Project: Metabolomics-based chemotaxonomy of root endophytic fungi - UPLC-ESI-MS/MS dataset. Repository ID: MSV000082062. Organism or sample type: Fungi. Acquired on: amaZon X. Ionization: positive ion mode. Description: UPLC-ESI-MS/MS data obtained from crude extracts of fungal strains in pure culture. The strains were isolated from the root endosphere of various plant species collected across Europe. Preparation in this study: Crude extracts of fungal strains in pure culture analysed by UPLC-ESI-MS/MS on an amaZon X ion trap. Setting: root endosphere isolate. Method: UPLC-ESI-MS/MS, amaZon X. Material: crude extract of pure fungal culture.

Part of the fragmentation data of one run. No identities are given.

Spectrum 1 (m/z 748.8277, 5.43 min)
588.276 | 100%; 688.332 | 66%; 560.297 | 50%; 589.268 | 28%; 689.406 | 25%; 561.318 | 23%; 602.270 | 20%; 399.093 | 13%; 590.348 | 12%; 398.017 | 12%; 426.140 | 12%; 542.236 | 10%; 427.191 | 10%; 732.116 | 10%; 687.147 | 10%; 562.264 | 9%; 690.365 | 9%; 618.290 | 9%; 713.026 | 7%; 398.205 | 7%; 576.210 | 7%; 701.179 | 7%; 683.228 | 7%; 545.272 | 7%; 676.171 | 6%; 589.522 | 6%; 702.152 | 6%; 604.209 | 6%.

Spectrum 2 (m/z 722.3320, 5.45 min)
704.391 | 100%; 720.412 | 69%; 705.386 | 46%; 690.340 | 36%; 691.339 | 22%; 575.298 | 15%; 689.285 | 14%; 706.292 | 9%; 688.389 | 8%; 253.087 | 8%; 576.294 | 8%; 639.152 | 7%; 705.720 | 7%; 204.071 | 6%; 412.093 | 6%; 648.346 | 5%; 574.254 | 5%; 692.475 | 5%; 604.116 | 5%; 623.116 | 4%; 558.313 | 4%; 687.006 | 4%; 380.130 | 3%; 381.991 | 3%; 574.495 | 3%; 427.962 | 3%; 688.155 | 3%; 283.148 | 3%.

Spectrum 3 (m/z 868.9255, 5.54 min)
850.534 | 100%; 836.386 | 95%; 851.492 | 74%; 837.412 | 40%; 722.393 | 34%; 852.430 | 28%; 380.070 | 16%; 838.386 | 13%; 867.406 | 12%; 837.210 | 12%; 808.447 | 11%; 690.470 | 10%; 853.458 | 10%; 723.372 | 9%; 414.156 | 9%; 707.299 | 9%; 867.120 | 7%; 850.095 | 7%; 806.484 | 7%; 704.400 | 7%; 823.506 | 6%; 587.710 | 6%; 828.991 | 6%; 706.518 | 6%; 834.391 | 6%; 615.245 | 5%; 852.780 | 5%; 399.237 | 5%.

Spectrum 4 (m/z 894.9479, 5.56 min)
748.440 | 100%; 749.399 | 93%; 750.399 | 39%; 834.563 | 10%; 835.413 | 9%; 836.519 | 6%; 751.427 | 4%; 835.596 | 4%; 380.176 | 4%; 587.321 | 3%; 673.417 | 3%; 399.128 | 3%; 672.347 | 3%; 688.350 | 2%; 749.736 | 2%.

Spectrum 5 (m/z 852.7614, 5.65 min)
706.389 | 100%; 707.410 | 62%; 708.361 | 18%; 398.094 | 18%; 399.162 | 13%; 570.027 | 4%; 708.593 | 4%; 834.554 | 4%; 709.254 | 4%; 380.079 | 4%; 768.053 | 3%; 560.299 | 3%; 723.178 | 3%; 817.126 | 3%; 833.300 | 2%; 816.306 | 2%; 820.314 | 2%; 381.272 | 2%.

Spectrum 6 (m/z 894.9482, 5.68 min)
748.398 | 100%; 749.386 | 99%; 706.370 | 67%; 750.429 | 58%; 707.348 | 35%; 424.036 | 23%; 707.587 | 22%; 877.270 | 22%; 442.068 | 17%; 421.975 | 16%; 834.499 | 16%; 638.178 | 16%; 532.678 | 14%; 516.935 | 14%; 796.210 | 14%; 340.867 | 13%; 848.379 | 12%; 751.216 | 12%; 865.147 | 11%; 759.865 | 11%; 398.902 | 11%; 739.149 | 10%; 750.563 | 10%; 620.162 | 10%; 836.240 | 9%; 745.803 | 9%; 733.352 | 8%; 596.894 | 8%.

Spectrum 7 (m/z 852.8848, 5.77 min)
706.385 | 100%; 707.364 | 62%; 398.115 | 21%; 399.095 | 12%; 708.320 | 10%; 709.378 | 8%; 836.239 | 4%; 834.148 | 4%; 817.169 | 3%; 605.989 | 3%; 819.351 | 3%; 380.161 | 3%; 798.905 | 3%; 706.855 | 2%; 687.066 | 2%; 321.897 | 2%; 588.991 | 2%; 547.834 | 2%; 561.332 | 2%; 431.054 | 2%; 514.108 | 2%; 709.600 | 2%; 609.147 | 2%; 835.367 | 2%.

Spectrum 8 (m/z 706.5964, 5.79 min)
560.274 | 100%; 398.152 | 31%; 561.283 | 30%; 334.018 | 19%; 635.211 | 16%; 542.040 | 15%; 669.079 | 14%; 563.061 | 13%; 627.803 | 12%; 381.098 | 12%; 517.431 | 12%; 615.841 | 11%; 610.990 | 11%; 562.334 | 10%; 640.113 | 10%; 635.869 | 9%; 607.156 | 9%; 367.958 | 8%; 641.272 | 7%; 661.057 | 6%; 693.273 | 6%; 593.554 | 6%; 687.081 | 6%; 689.904 | 5%; 564.079 | 5%; 690.352 | 5%; 671.085 | 5%; 589.239 | 4%.

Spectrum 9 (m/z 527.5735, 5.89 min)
457.029 | 100%; 509.064 | 34%; 355.016 | 32%; 511.003 | 28%; 497.289 | 26%; 422.960 | 21%; 303.991 | 20%; 387.147 | 20%; 439.023 | 20%; 443.053 | 18%; 490.928 | 15%; 458.106 | 14%; 224.959 | 14%; 330.959 | 12%; 366.929 | 12%; 509.774 | 11%; 509.207 | 10%; 272.772 | 9%; 509.399 | 9%; 325.897 | 9%; 362.742 | 8%; 521.678 | 7%; 337.147 | 7%; 364.053 | 7%; 510.120 | 7%; 443.896 | 6%; 202.897 | 6%; 206.772 | 5%.

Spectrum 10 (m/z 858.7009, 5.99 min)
636.041 | 100%; 437.893 | 86%; 457.923 | 54%; 637.991 | 52%; 620.120 | 45%; 417.820 | 41%; 398.097 | 36%; 822.251 | 33%; 473.977 | 32%; 438.972 | 31%; 637.098 | 27%; 714.340 | 24%; 568.166 | 17%; 435.896 | 16%; 277.971 | 16%; 839.290 | 15%; 439.942 | 15%; 406.038 | 15%; 841.144 | 14%; 706.159 | 14%; 636.192 | 13%; 387.733 | 13%; 414.929 | 12%; 351.829 | 12%; 840.296 | 11%; 455.779 | 11%; 437.017 | 10%; 427.006 | 10%.

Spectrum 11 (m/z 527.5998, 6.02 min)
509.178 | 100%; 226.147 | 73%; 299.077 | 65%; 508.209 | 47%; 525.805 | 46%; 272.928 | 43%; 280.022 | 41%; 280.834 | 35%; 509.382 | 30%; 511.106 | 29%; 444.897 | 28%; 457.115 | 26%; 363.803 | 26%; 483.177 | 21%; 242.303 | 21%; 460.896 | 19%; 270.959 | 18%; 185.990 | 13%; 510.036 | 13%; 284.083 | 12%; 353.052 | 10%; 462.926 | 10%; 442.927 | 10%; 448.018 | 7%; 335.986 | 7%; 397.988 | 7%; 192.800 | 5%; 362.862 | 4%.

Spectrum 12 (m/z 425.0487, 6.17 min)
202.834 | 100%; 405.863 | 84%; 364.928 | 80%; 145.991 | 75%; 301.899 | 65%; 342.021 | 62%; 260.998 | 58%; 405.085 | 50%; 410.897 | 38%; 336.897 | 35%; 406.928 | 23%; 302.990 | 23%; 388.989 | 19%; 204.883 | 18%; 381.958 | 17%; 283.023 | 15%; 407.424 | 7%; 288.010 | 5%; 406.226 | 5%; 272.917 | 5%.

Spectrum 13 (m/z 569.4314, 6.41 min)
364.848 | 100%; 550.148 | 30%; 365.909 | 27%; 551.158 | 20%; 439.459 | 18%; 510.059 | 18%; 353.076 | 15%; 274.916 | 15%; 550.498 | 15%; 552.803 | 11%; 333.835 | 10%; 509.133 | 8%; 485.897 | 8%; 465.866 | 8%; 304.850 | 7%; 366.865 | 7%; 500.053 | 7%; 345.834 | 6%; 202.928 | 6%; 293.240 | 6%; 305.928 | 6%; 375.772 | 6%; 407.084 | 5%; 355.896 | 5%; 184.928 | 5%; 341.928 | 5%; 509.312 | 4%; 459.928 | 4%.

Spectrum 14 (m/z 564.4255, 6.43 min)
324.671 | 100%; 282.103 | 83%; 324.917 | 71%; 204.830 | 69%; 449.022 | 65%; 494.741 | 61%; 548.113 | 58%; 291.053 | 58%; 350.016 | 54%; 522.084 | 51%; 487.741 | 48%; 464.978 | 47%; 429.459 | 41%; 282.279 | 38%; 562.329 | 37%; 545.148 | 36%; 546.510 | 32%; 452.053 | 31%; 515.867 | 31%; 254.990 | 31%; 319.084 | 29%; 182.959 | 29%; 516.959 | 28%; 528.022 | 26%; 205.091 | 25%; 331.992 | 25%; 180.897 | 24%; 321.928 | 24%.

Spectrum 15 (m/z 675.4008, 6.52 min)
657.256 | 100%; 632.321 | 55%; 647.258 | 55%; 630.333 | 37%; 656.203 | 35%; 631.224 | 35%; 636.116 | 35%; 375.807 | 31%; 398.897 | 28%; 289.898 | 24%; 605.181 | 24%; 419.030 | 23%; 589.148 | 23%; 580.459 | 22%; 659.206 | 22%; 515.990 | 20%; 629.272 | 20%; 365.084 | 19%; 533.209 | 18%; 547.053 | 18%; 583.365 | 18%; 450.897 | 17%; 658.149 | 17%; 642.116 | 16%; 656.029 | 16%; 639.156 | 16%; 555.931 | 15%; 528.020 | 15%.

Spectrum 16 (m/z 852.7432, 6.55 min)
706.455 | 100%; 398.203 | 34%; 707.419 | 25%; 386.785 | 15%; 833.268 | 13%; 708.400 | 13%; 399.190 | 12%; 835.445 | 9%; 395.164 | 8%; 601.042 | 8%; 797.866 | 7%; 793.199 | 7%; 716.211 | 7%; 398.996 | 7%; 508.084 | 6%; 600.085 | 6%; 838.398 | 6%; 815.238 | 6%; 641.272 | 6%; 790.038 | 5%; 358.835 | 5%; 667.866 | 5%; 572.054 | 5%; 369.678 | 5%; 574.866 | 5%; 632.210 | 4%; 816.992 | 4%; 537.898 | 4%.

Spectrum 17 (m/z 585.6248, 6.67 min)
525.065 | 100%; 526.148 | 41%; 525.216 | 13%; 368.905 | 10%; 527.201 | 8%; 567.119 | 6%; 487.147 | 6%; 389.087 | 6%; 566.238 | 6%; 300.980 | 6%; 455.053 | 5%; 456.053 | 5%; 170.959 | 5%; 436.066 | 5%; 275.959 | 4%; 511.242 | 4%; 312.010 | 4%; 319.213 | 4%; 369.928 | 4%; 218.897 | 4%; 566.804 | 4%; 259.022 | 3%; 567.257 | 3%; 431.147 | 3%; 406.446 | 3%; 371.009 | 3%; 345.803 | 3%; 182.960 | 3%.

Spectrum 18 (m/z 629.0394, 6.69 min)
451.105 | 100%; 429.755 | 30%; 569.289 | 22%; 557.210 | 19%; 567.244 | 18%; 497.932 | 16%; 194.928 | 15%; 492.209 | 12%; 428.785 | 12%; 395.022 | 12%; 457.928 | 11%; 564.147 | 11%; 567.044 | 9%; 412.209 | 7%; 502.990 | 7%; 330.990 | 7%; 410.804 | 7%; 411.092 | 6%; 496.960 | 6%; 287.023 | 6%; 611.178 | 6%; 422.897 | 6%; 203.021 | 5%; 297.928 | 5%; 587.803 | 5%; 182.147 | 5%; 304.896 | 4%; 264.333 | 4%.

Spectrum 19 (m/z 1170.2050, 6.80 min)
983.599 | 100%; 984.563 | 57%; 470.022 | 32%; 965.561 | 31%; 583.171 | 24%; 356.961 | 20%; 966.570 | 18%; 1151.661 | 16%; 1152.705 | 15%; 985.540 | 14%; 471.041 | 10%; 796.456 | 10%; 813.484 | 9%; 683.376 | 7%; 924.504 | 7%; 696.290 | 7%; 937.597 | 7%; 797.453 | 6%; 584.159 | 6%; 1153.690 | 5%; 700.399 | 5%; 570.273 | 5%; 357.942 | 4%; 938.585 | 3%; 967.535 | 3%; 684.317 | 3%; 1125.773 | 3%; 587.226 | 3%.

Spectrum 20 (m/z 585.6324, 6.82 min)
525.092 | 100%; 217.897 | 33%; 469.874 | 30%; 567.084 | 24%; 468.930 | 23%; 407.057 | 23%; 361.050 | 23%; 382.976 | 22%; 568.930 | 22%; 500.022 | 20%; 526.103 | 20%; 297.053 | 17%; 582.705 | 17%; 211.785 | 17%; 407.928 | 16%; 212.960 | 16%; 370.897 | 15%; 380.834 | 15%; 426.303 | 14%; 467.178 | 14%; 283.053 | 14%; 408.928 | 14%; 517.898 | 14%; 338.113 | 13%; 369.865 | 13%; 512.385 | 13%; 550.179 | 13%; 294.303 | 12%.

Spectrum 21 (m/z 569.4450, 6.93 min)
509.145 | 100%; 510.172 | 30%; 364.863 | 13%; 352.967 | 8%; 511.256 | 5%; 346.869 | 5%; 353.116 | 4%; 347.016 | 3%; 509.729 | 3%.

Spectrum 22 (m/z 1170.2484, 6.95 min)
983.556 | 100%; 984.592 | 73%; 469.966 | 39%; 584.139 | 22%; 1151.783 | 20%; 965.578 | 20%; 796.499 | 18%; 1152.695 | 17%; 696.289 | 14%; 1135.163 | 12%; 470.839 | 12%; 1150.249 | 11%; 583.309 | 11%; 906.272 | 11%; 924.456 | 10%; 966.418 | 9%; 356.843 | 9%; 733.914 | 9%; 985.657 | 8%; 705.303 | 7%; 357.843 | 7%; 497.064 | 7%; 798.336 | 7%; 946.004 | 7%; 1132.453 | 7%; 683.309 | 7%; 566.366 | 7%; 729.195 | 6%.

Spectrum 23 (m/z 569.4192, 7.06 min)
509.136 | 100%; 437.997 | 36%; 297.079 | 22%; 325.063 | 20%; 510.130 | 17%; 551.086 | 15%; 324.697 | 12%; 352.998 | 12%; 183.990 | 12%; 319.959 | 11%; 523.961 | 10%; 357.834 | 10%; 420.835 | 8%; 280.022 | 8%; 532.991 | 8%; 550.683 | 7%; 328.835 | 6%; 409.163 | 6%; 298.966 | 6%; 383.882 | 6%; 536.241 | 6%; 416.959 | 5%; 338.964 | 5%; 540.984 | 5%; 330.866 | 5%; 358.083 | 5%; 356.804 | 5%; 388.775 | 5%.

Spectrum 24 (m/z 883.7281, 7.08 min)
429.048 | 100%; 591.203 | 35%; 430.131 | 20%; 410.985 | 17%; 738.269 | 9%; 865.304 | 9%; 366.036 | 7%; 737.254 | 7%; 592.272 | 6%; 837.366 | 6%; 574.365 | 6%; 295.959 | 5%; 820.470 | 5%; 554.209 | 5%; 701.928 | 5%; 748.741 | 5%; 381.000 | 5%; 406.959 | 5%; 313.055 | 5%; 393.050 | 4%; 802.116 | 4%; 870.618 | 4%; 872.866 | 4%; 389.022 | 4%; 411.993 | 4%; 313.959 | 4%; 649.834 | 4%; 540.116 | 4%.

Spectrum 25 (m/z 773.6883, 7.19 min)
391.002 | 100%; 530.104 | 52%; 568.973 | 30%; 511.900 | 20%; 536.104 | 18%; 537.138 | 14%; 390.071 | 13%; 388.934 | 12%; 656.147 | 11%; 291.939 | 11%; 368.115 | 9%; 467.172 | 9%; 594.865 | 8%; 530.901 | 8%; 756.309 | 8%; 407.024 | 8%; 538.961 | 7%; 313.710 | 7%; 422.773 | 6%; 534.973 | 6%; 502.959 | 5%; 580.178 | 5%; 691.084 | 5%; 263.928 | 5%; 755.368 | 5%; 512.006 | 4%; 612.991 | 4%; 678.054 | 4%.

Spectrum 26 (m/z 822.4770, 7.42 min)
436.965 | 100%; 437.937 | 25%; 497.984 | 14%; 498.996 | 5%; 439.015 | 4%; 395.781 | 4%; 293.823 | 4%; 527.961 | 3%; 600.031 | 3%; 618.092 | 2%.

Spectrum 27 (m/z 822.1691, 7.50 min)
436.995 | 100%; 497.938 | 60%; 437.978 | 34%; 498.931 | 22%; 406.980 | 20%; 293.804 | 16%; 600.115 | 12%; 395.761 | 10%; 497.002 | 7%; 275.842 | 7%; 407.965 | 5%; 438.964 | 5%; 527.958 | 5%; 802.340 | 4%; 618.058 | 4%; 276.842 | 4%; 615.918 | 4%; 496.029 | 4%; 718.776 | 4%; 804.097 | 3%; 617.209 | 3%; 527.769 | 3%; 775.399 | 3%; 777.265 | 3%; 459.116 | 3%; 528.710 | 3%; 511.158 | 3%; 266.960 | 3%.

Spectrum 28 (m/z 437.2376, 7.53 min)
393.741 | 100%; 158.991 | 47%; 295.022 | 44%; 379.678 | 44%; 228.991 | 40%; 260.928 | 33%; 418.116 | 31%; 416.803 | 25%; 418.344 | 21%; 201.084 | 18%; 278.865 | 17%; 302.982 | 16%; 421.022 | 15%; 263.084 | 15%; 402.741 | 11%; 411.021 | 11%; 246.052 | 8%; 205.021 | 8%; 418.924 | 7%; 376.167 | 3%.

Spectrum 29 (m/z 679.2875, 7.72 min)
351.004 | 100%; 541.020 | 40%; 610.023 | 31%; 497.210 | 28%; 540.117 | 27%; 660.227 | 26%; 351.908 | 25%; 677.366 | 25%; 620.992 | 23%; 633.326 | 22%; 661.361 | 21%; 368.988 | 21%; 616.085 | 20%; 542.078 | 18%; 367.022 | 18%; 539.438 | 17%; 461.731 | 17%; 315.866 | 16%; 468.127 | 15%; 359.085 | 14%; 595.397 | 14%; 214.041 | 14%; 537.135 | 13%; 618.147 | 13%; 367.926 | 13%; 354.058 | 13%; 233.866 | 11%; 615.164 | 11%.

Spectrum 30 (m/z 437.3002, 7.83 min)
303.969 | 100%; 302.931 | 94%; 418.928 | 70%; 242.803 | 29%; 372.897 | 15%; 420.044 | 14%; 166.991 | 11%; 223.741 | 10%; 310.022 | 10%; 198.988 | 8%; 369.985 | 5%; 408.017 | 4%; 258.980 | 2%.

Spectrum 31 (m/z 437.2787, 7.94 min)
302.936 | 100%; 341.959 | 52%; 413.305 | 32%; 407.060 | 27%; 230.835 | 21%; 309.959 | 20%; 353.897 | 16%; 227.208 | 11%; 159.927 | 10%; 393.145 | 7%; 234.956 | 3%.

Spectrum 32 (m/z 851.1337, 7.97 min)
436.934 | 100%; 437.882 | 22%; 406.957 | 16%; 706.445 | 15%; 832.380 | 8%; 809.054 | 6%; 707.341 | 5%; 811.310 | 5%; 434.994 | 5%; 770.134 | 4%; 399.222 | 4%; 668.873 | 4%; 477.013 | 4%; 401.733 | 4%; 833.555 | 4%; 481.053 | 4%; 438.991 | 3%; 815.339 | 3%; 834.327 | 3%; 561.490 | 3%; 573.928 | 3%; 788.023 | 3%; 591.928 | 3%; 805.865 | 3%; 388.991 | 3%; 400.822 | 3%; 788.400 | 3%; 621.959 | 3%.

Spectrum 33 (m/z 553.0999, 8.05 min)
510.063 | 100%; 493.201 | 85%; 533.237 | 60%; 375.098 | 53%; 486.998 | 52%; 353.111 | 41%; 283.772 | 31%; 450.991 | 29%; 470.897 | 28%; 412.053 | 27%; 535.054 | 26%; 510.835 | 25%; 511.090 | 25%; 533.472 | 25%; 411.124 | 24%; 407.025 | 23%; 506.054 | 22%; 295.867 | 20%; 492.210 | 17%; 487.990 | 17%; 534.022 | 15%; 489.115 | 15%; 510.386 | 15%; 347.211 | 14%; 523.459 | 14%; 463.022 | 13%; 157.053 | 12%; 480.991 | 11%.

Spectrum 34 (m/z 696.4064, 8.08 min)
452.022 | 100%; 424.072 | 66%; 678.283 | 44%; 311.079 | 36%; 632.227 | 33%; 677.253 | 26%; 661.230 | 25%; 431.181 | 23%; 386.931 | 22%; 540.960 | 19%; 425.084 | 19%; 452.171 | 19%; 649.423 | 18%; 608.400 | 18%; 608.053 | 17%; 586.366 | 17%; 497.211 | 16%; 395.678 | 15%; 480.116 | 15%; 505.491 | 15%; 614.990 | 15%; 299.053 | 14%; 635.304 | 14%; 583.101 | 14%; 453.073 | 13%; 660.335 | 13%; 572.384 | 13%; 599.431 | 12%.

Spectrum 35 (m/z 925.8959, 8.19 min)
847.538 | 100%; 865.515 | 38%; 866.567 | 27%; 449.022 | 20%; 906.443 | 14%; 702.141 | 14%; 848.513 | 13%; 499.095 | 13%; 909.398 | 13%; 830.455 | 12%; 497.133 | 12%; 865.792 | 11%; 483.154 | 11%; 849.486 | 11%; 405.169 | 10%; 829.742 | 10%; 476.084 | 9%; 274.054 | 9%; 742.065 | 9%; 906.087 | 9%; 848.802 | 9%; 867.561 | 9%; 536.055 | 9%; 907.620 | 9%; 893.336 | 9%; 862.178 | 8%; 466.046 | 8%; 482.710 | 8%.

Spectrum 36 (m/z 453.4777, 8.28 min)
175.015 | 100%; 176.022 | 12%; 384.031 | 11%; 419.247 | 7%; 278.866 | 6%; 144.865 | 5%; 437.241 | 5%; 280.053 | 4%; 250.761 | 4%; 211.866 | 3%; 372.022 | 3%; 279.186 | 3%; 430.240 | 2%; 160.959 | 2%.

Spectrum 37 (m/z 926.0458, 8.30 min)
482.077 | 100%; 465.054 | 78%; 864.368 | 56%; 811.304 | 56%; 582.055 | 53%; 873.166 | 50%; 889.236 | 48%; 483.073 | 48%; 892.244 | 43%; 909.309 | 42%; 605.022 | 41%; 484.008 | 41%; 848.642 | 40%; 893.196 | 39%; 890.357 | 38%; 908.254 | 35%; 442.991 | 34%; 645.366 | 34%; 887.116 | 33%; 846.335 | 33%; 847.708 | 31%; 865.899 | 28%; 511.241 | 28%; 736.147 | 28%; 845.208 | 27%; 788.428 | 26%; 891.336 | 25%; 366.148 | 25%.

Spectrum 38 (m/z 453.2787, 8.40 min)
174.967 | 100%; 391.147 | 28%; 175.105 | 23%; 400.887 | 22%; 435.023 | 19%; 214.959 | 17%; 189.865 | 17%; 405.022 | 9%; 356.864 | 8%; 158.958 | 7%; 316.926 | 7%; 146.989 | 7%; 423.990 | 6%; 178.958 | 5%; 232.048 | 2%.

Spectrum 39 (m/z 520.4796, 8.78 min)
183.964 | 100%; 502.144 | 81%; 503.142 | 13%; 421.928 | 6%; 501.123 | 5%; 184.960 | 5%; 268.022 | 4%; 431.959 | 4%; 314.869 | 4%; 486.210 | 4%; 403.147 | 3%; 339.053 | 3%; 422.158 | 3%; 489.962 | 3%; 437.994 | 3%; 433.116 | 3%; 366.928 | 2%; 407.869 | 2%.

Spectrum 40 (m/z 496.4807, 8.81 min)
478.178 | 100%; 479.201 | 40%; 480.151 | 13%; 434.866 | 9%; 194.960 | 7%; 413.804 | 6%; 235.987 | 6%; 441.084 | 5%; 371.084 | 5%; 213.866 | 5%; 436.148 | 5%; 331.991 | 5%; 453.835 | 4%; 477.024 | 4%; 391.084 | 3%; 389.991 | 3%; 344.772 | 3%; 314.897 | 3%; 406.897 | 3%; 464.991 | 2%; 293.959 | 2%; 455.799 | 2%.

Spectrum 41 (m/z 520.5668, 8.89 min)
502.122 | 100%; 183.943 | 55%; 503.144 | 48%; 459.059 | 16%; 184.943 | 14%; 501.209 | 13%; 393.004 | 9%; 365.897 | 9%; 305.022 | 9%; 432.210 | 7%; 281.022 | 4%; 460.995 | 4%; 285.305 | 4%; 504.209 | 4%; 159.957 | 4%; 267.928 | 3%; 314.929 | 3%; 466.240 | 2%.

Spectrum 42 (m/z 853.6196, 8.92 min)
835.517 | 100%; 836.259 | 90%; 706.434 | 77%; 834.728 | 71%; 691.683 | 63%; 773.897 | 56%; 819.457 | 56%; 834.387 | 53%; 770.704 | 53%; 688.553 | 52%; 681.994 | 46%; 820.148 | 46%; 798.992 | 43%; 744.397 | 43%; 817.034 | 43%; 677.570 | 43%; 771.772 | 41%; 539.897 | 41%; 807.570 | 40%; 467.053 | 40%; 605.272 | 39%; 707.439 | 38%; 566.120 | 37%; 656.431 | 37%; 543.178 | 37%; 767.742 | 36%; 448.053 | 36%; 487.913 | 36%.

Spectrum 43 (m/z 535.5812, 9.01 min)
395.098 | 100%; 377.121 | 41%; 378.116 | 12%; 396.041 | 9%; 311.114 | 8%; 470.954 | 7%; 310.936 | 7%; 292.872 | 6%; 517.044 | 6%; 404.115 | 6%; 325.081 | 5%; 322.116 | 5%; 277.053 | 4%; 279.022 | 4%; 291.147 | 4%; 330.991 | 4%; 516.514 | 4%; 307.991 | 4%; 488.178 | 4%; 518.415 | 3%; 471.934 | 3%; 312.215 | 3%; 492.834 | 3%; 252.061 | 3%; 394.715 | 3%; 267.116 | 3%; 451.960 | 2%; 295.022 | 2%.

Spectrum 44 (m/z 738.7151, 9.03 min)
558.384 | 100%; 559.355 | 48%; 560.351 | 36%; 276.112 | 20%; 294.125 | 20%; 576.364 | 19%; 720.444 | 15%; 678.442 | 15%; 452.834 | 14%; 304.994 | 14%; 691.491 | 13%; 721.090 | 13%; 719.279 | 13%; 719.083 | 13%; 442.882 | 13%; 429.034 | 13%; 649.490 | 12%; 396.233 | 11%; 677.304 | 11%; 715.417 | 11%; 676.393 | 11%; 358.045 | 11%; 608.867 | 10%; 465.085 | 10%; 574.147 | 10%; 656.242 | 10%; 319.100 | 9%; 690.461 | 9%.

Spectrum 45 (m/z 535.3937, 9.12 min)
517.092 | 100%; 395.082 | 94%; 394.084 | 49%; 518.079 | 47%; 516.149 | 46%; 270.053 | 45%; 518.992 | 39%; 233.060 | 38%; 504.084 | 37%; 244.897 | 35%; 490.335 | 26%; 497.897 | 23%; 474.835 | 22%; 182.866 | 22%; 376.990 | 19%; 452.022 | 16%; 361.959 | 15%; 452.991 | 15%; 218.053 | 14%; 335.959 | 14%; 374.741 | 12%; 493.270 | 12%; 401.959 | 11%; 515.896 | 10%; 378.177 | 9%; 456.271 | 8%; 432.993 | 8%; 279.771 | 8%.

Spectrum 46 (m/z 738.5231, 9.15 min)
276.135 | 100%; 558.480 | 95%; 721.214 | 75%; 576.355 | 69%; 300.144 | 67%; 560.485 | 51%; 655.891 | 44%; 259.080 | 42%; 656.253 | 40%; 417.111 | 36%; 559.363 | 35%; 286.309 | 34%; 720.404 | 34%; 637.366 | 32%; 293.741 | 30%; 259.972 | 28%; 695.836 | 28%; 727.944 | 27%; 725.335 | 26%; 560.633 | 26%; 576.493 | 25%; 701.773 | 24%; 531.022 | 24%; 474.115 | 23%; 580.305 | 22%; 657.820 | 22%; 588.178 | 22%; 693.803 | 21%.

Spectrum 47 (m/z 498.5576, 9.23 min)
480.229 | 100%; 481.163 | 29%; 236.044 | 10%; 482.198 | 5%.

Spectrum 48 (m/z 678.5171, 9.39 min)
597.165 | 100%; 553.138 | 39%; 598.127 | 31%; 565.104 | 18%; 554.083 | 12%; 481.169 | 12%; 298.289 | 12%; 335.976 | 11%; 524.130 | 10%; 660.461 | 10%; 596.187 | 10%; 595.180 | 10%; 621.226 | 9%; 480.213 | 9%; 567.047 | 8%; 566.176 | 8%; 594.997 | 8%; 597.606 | 8%; 659.234 | 7%; 620.303 | 7%; 660.065 | 7%; 579.125 | 6%; 482.850 | 6%; 662.175 | 6%; 395.053 | 6%; 462.929 | 6%; 598.398 | 5%; 378.133 | 5%.

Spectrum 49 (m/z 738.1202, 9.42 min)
656.292 | 100%; 638.342 | 70%; 558.426 | 68%; 259.053 | 21%; 559.337 | 19%; 657.206 | 16%; 276.106 | 16%; 639.294 | 15%; 577.307 | 13%; 576.401 | 10%; 675.965 | 9%; 721.583 | 8%; 703.296 | 7%; 718.701 | 7%; 456.998 | 6%; 467.117 | 6%; 719.313 | 6%; 690.232 | 6%; 560.408 | 6%; 692.130 | 6%; 717.491 | 6%; 721.263 | 6%; 675.302 | 6%; 718.422 | 6%; 428.960 | 6%; 559.480 | 6%; 700.272 | 6%; 438.975 | 5%.

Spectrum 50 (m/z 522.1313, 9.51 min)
502.026 | 100%; 504.095 | 46%; 440.039 | 31%; 503.020 | 28%; 183.994 | 28%; 433.028 | 12%; 505.073 | 11%; 441.006 | 10%; 365.922 | 8%; 421.964 | 8%; 461.038 | 7%; 377.028 | 7%; 398.053 | 7%; 321.885 | 6%; 503.215 | 6%; 418.241 | 6%; 283.933 | 5%; 435.928 | 5%; 505.217 | 5%; 451.084 | 5%; 311.938 | 4%; 407.915 | 4%; 504.805 | 4%; 300.806 | 4%; 315.022 | 4%; 303.053 | 4%; 323.991 | 4%; 475.240 | 4%.

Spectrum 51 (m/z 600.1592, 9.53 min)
378.859 | 100%; 554.044 | 30%; 454.032 | 26%; 555.088 | 21%; 514.022 | 12%; 379.865 | 9%; 526.055 | 9%; 437.289 | 8%; 266.803 | 8%; 404.122 | 7%; 436.934 | 7%; 267.831 | 7%; 577.274 | 6%; 454.945 | 6%; 322.836 | 6%; 479.239 | 6%; 322.656 | 5%; 339.890 | 5%; 522.616 | 5%; 574.241 | 5%; 368.053 | 5%; 436.086 | 5%; 580.217 | 4%; 591.616 | 4%; 516.085 | 4%; 551.304 | 4%; 268.753 | 4%; 380.897 | 3%.
